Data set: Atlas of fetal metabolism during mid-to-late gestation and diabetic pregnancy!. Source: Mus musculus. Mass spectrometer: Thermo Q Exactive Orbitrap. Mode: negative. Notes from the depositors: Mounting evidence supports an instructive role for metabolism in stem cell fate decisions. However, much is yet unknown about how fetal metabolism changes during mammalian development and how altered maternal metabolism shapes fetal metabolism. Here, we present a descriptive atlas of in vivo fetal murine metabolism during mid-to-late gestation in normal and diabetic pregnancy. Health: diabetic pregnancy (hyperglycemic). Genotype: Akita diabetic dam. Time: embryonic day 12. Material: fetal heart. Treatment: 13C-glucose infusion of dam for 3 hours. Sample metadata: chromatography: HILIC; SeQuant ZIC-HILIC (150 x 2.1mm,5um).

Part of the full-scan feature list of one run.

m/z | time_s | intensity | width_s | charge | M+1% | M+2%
166.031 | 19 | 2.4e4 | 14 | - | - | -
184.989 | 23 | 2.7e4 | 33 | - | - | -
94.991 | 26 | 9.8e3 | 57 | - | - | -
182.934 | 30 | 7.6e4 | 20 | - | - | -
184.936 | 30 | 1.9e4 | 30 | - | - | -
182.987 | 33 | 6.4e4 | 44 | - | - | -
182.981 | 36 | 1.8e4 | 47 | - | - | -
361.184 | 43 | 9.5e3 | 57 | - | - | -
79.955 | 50 | 3.8e4 | 17 | - | - | -
166.076 | 50 | 3.4e4 | 71 | - | - | -
182.895 | 50 | 3.3e4 | 27 | - | - | -
464.103 | 50 | 8.8e3 | 61 | - | - | -
184.943 | 53 | 8.6e3 | 27 | - | - | -
182.937 | 63 | 6.4e4 | 26 | - | - | -
166.046 | 63 | 3.0e4 | 37 | - | - | -
166.031 | 63 | 2.8e4 | 27 | - | - | -
167.052 | 63 | 2.6e4 | 20 | - | - | -
182.978 | 63 | 2.2e4 | 20 | - | - | -
184.935 | 67 | 1.9e4 | 34 | - | - | -
184.937 | 70 | 1.5e4 | 17 | - | - | -
184.994 | 70 | 1.2e4 | 17 | - | - | -
94.991 | 70 | 9.2e3 | 23 | - | - | -
186.076 | 70 | 9.0e3 | 34 | - | - | -
211.107 | 70 | 9.0e3 | 50 | - | - | -
485.222 | 86 | 2.4e5 | 20 | - | - | -
840.535 | 89 | 2.4e5 | 30 | - | - | -
121.572 | 89 | 1.8e5 | 19 | - | - | -
72.590 | 89 | 1.6e5 | 14 | - | - | -
421.271 | 91 | 2.4e5 | 14 | - | - | -
637.303 | 91 | 2.2e5 | 14 | - | - | -
310.310 | 91 | 2.1e5 | 30 | - | - | -
91.020 | 91 | 2.1e5 | 22 | - | - | -
397.224 | 91 | 2.0e5 | 22 | - | - | -
367.357 | 91 | 1.9e5 | 28 | - | - | -
79.955 | 91 | 1.8e5 | 38 | - | - | -
233.154 | 94 | 2.4e5 | 30 | - | - | -
235.169 | 94 | 2.1e5 | 38 | - | - | -
337.310 | 94 | 2.1e5 | 14 | - | - | -
463.110 | 94 | 1.9e5 | 19 | - | - | -
417.321 | 94 | 1.7e5 | 22 | - | - | -
